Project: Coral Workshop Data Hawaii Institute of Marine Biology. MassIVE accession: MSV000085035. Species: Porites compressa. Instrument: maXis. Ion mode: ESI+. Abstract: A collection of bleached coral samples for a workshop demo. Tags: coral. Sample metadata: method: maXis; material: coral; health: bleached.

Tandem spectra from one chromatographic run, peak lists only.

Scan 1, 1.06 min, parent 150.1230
94.0651 19
104.8688 12
107.0732 9
115.0568 19
118.0670 19
120.0810 28
134.0970 83
134.9445 15
135.1043 100
136.1095 54
148.1145 16

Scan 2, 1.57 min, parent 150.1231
95.0715 7
104.0085 7
107.0732 5
116.9301 7
117.0679 7
120.0770 14
134.0969 43
134.9422 9
135.1041 100
136.1094 22
137.1089 9
138.8237 3
138.9620 6

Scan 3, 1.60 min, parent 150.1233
93.0679 3
107.0699 11
116.9323 9
120.0795 18
120.9410 7
121.0855 9
132.0838 9
134.0974 33
134.9489 8
135.1049 100
135.8245 3
136.1052 9
136.8563 3
139.1662 4

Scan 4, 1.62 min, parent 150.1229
93.0718 9
107.0692 8
116.9282 15
119.0753 13
120.0824 18
121.0834 9
122.0203 7
123.0270 11
134.0961 28
134.9423 8
135.1032 100
136.1074 9
137.1638 4
137.1801 5

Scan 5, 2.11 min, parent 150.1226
92.0588 7
100.9562 6
106.0665 7
107.0732 6
108.0826 8
110.0634 7
110.9694 7
117.1562 4
118.9662 5
120.0800 7
121.0838 9
122.0958 9
134.0954 48
135.0717 3
135.1047 100
136.0217 5
136.1079 13
148.1045 5
150.1254 15

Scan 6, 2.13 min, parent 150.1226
115.8415 4
116.9258 9
120.0805 30
120.9190 6
121.9344 8
122.0157 13
122.0949 13
134.0954 61
134.9421 7
134.9837 14
135.1033 100
136.1044 27
137.0425 6
148.1120 9

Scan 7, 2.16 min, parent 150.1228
67.8875 11
110.0091 10
115.0545 10
116.9300 8
118.9313 10
119.0724 8
120.0819 15
121.0810 9
121.9410 9
133.0874 11
134.0970 49
134.9375 20
134.9629 10
135.1041 100
136.1112 17
136.9190 7

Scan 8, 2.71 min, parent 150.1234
92.0607 8
94.0690 9
103.0507 7
105.0665 7
107.0712 8
115.0504 13
118.0625 7
119.0704 3
120.0822 14
121.0847 10
122.0180 8
122.0950 7
122.9475 7
133.0899 5
134.0960 68
134.9399 9
135.0209 4
135.1049 100
135.1643 5
136.1076 15
137.1125 6
138.0907 8
144.0471 2
148.1177 8

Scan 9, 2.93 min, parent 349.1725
92.9642 52
129.0977 59
141.0531 84
178.9992 81
197.8793 49
202.1235 42
211.0969 64
215.8949 81
227.8823 98
237.0793 57
243.8625 42
252.8288 75
256.9115 83
260.0118 54
262.8952 72
264.9482 55
276.8709 46
281.0691 85
285.2116 39
290.9064 77
292.8785 74
298.9104 93
299.9056 100
302.8908 54
308.9020 68
312.8144 77
322.9193 65
326.9084 67
329.8802 80
330.3864 65

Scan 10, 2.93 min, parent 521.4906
168.9801 21
255.0107 23
273.0593 19
296.1196 18
298.9482 17
336.9298 17
340.8242 19
368.9714 19
377.0469 24
380.8552 21
385.3386 20
395.0604 23
404.4909 18
406.8719 17
409.8641 19
424.4767 59
424.9688 17
431.0294 21
434.4947 24
442.3024 19
442.4855 78
451.4856 72
451.5257 18
451.9998 19
452.9985 18
480.4879 32
480.9976 19
498.4886 100
498.6994 19
503.6627 22
507.4918 35
507.5034 43
507.9864 26
510.0024 21
511.0187 21
519.2919 21

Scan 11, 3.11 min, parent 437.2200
120.0758 100
156.9673 35
195.9301 41
197.1159 41
221.1196 41
244.9205 39
246.9711 39
249.9292 53
253.1360 42
255.1093 45
281.8873 41
282.0678 48
282.1246 51
286.1738 31
292.0652 34
316.8472 33
317.2006 47
318.8767 52
327.1534 47
329.1903 57
332.8946 37
337.8659 41
341.2361 36
347.2622 51
350.4142 63
354.8466 33
356.8889 41
364.4061 45
368.3640 44
380.0596 41
380.4399 62
394.8431 37
401.9176 35
422.8916 34
434.0967 42
435.1340 43

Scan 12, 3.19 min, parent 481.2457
109.0969 74
186.0381 80
237.0521 84
251.1296 46
253.1046 43
254.9189 77
284.9768 73
295.9454 35
301.9153 72
307.1595 59
308.9095 61
310.8222 54
312.3715 38
312.8993 43
320.9416 47
330.9334 74
337.3287 24
342.2334 45
342.8596 100
342.9185 61
347.1216 36
353.9477 53
357.7997 77
369.2052 39
379.2069 57
386.2578 61
397.3586 36
411.9019 58
418.9885 47
420.5052 34
420.8277 41
424.8464 81
426.8999 41
441.8481 70
474.2697 24
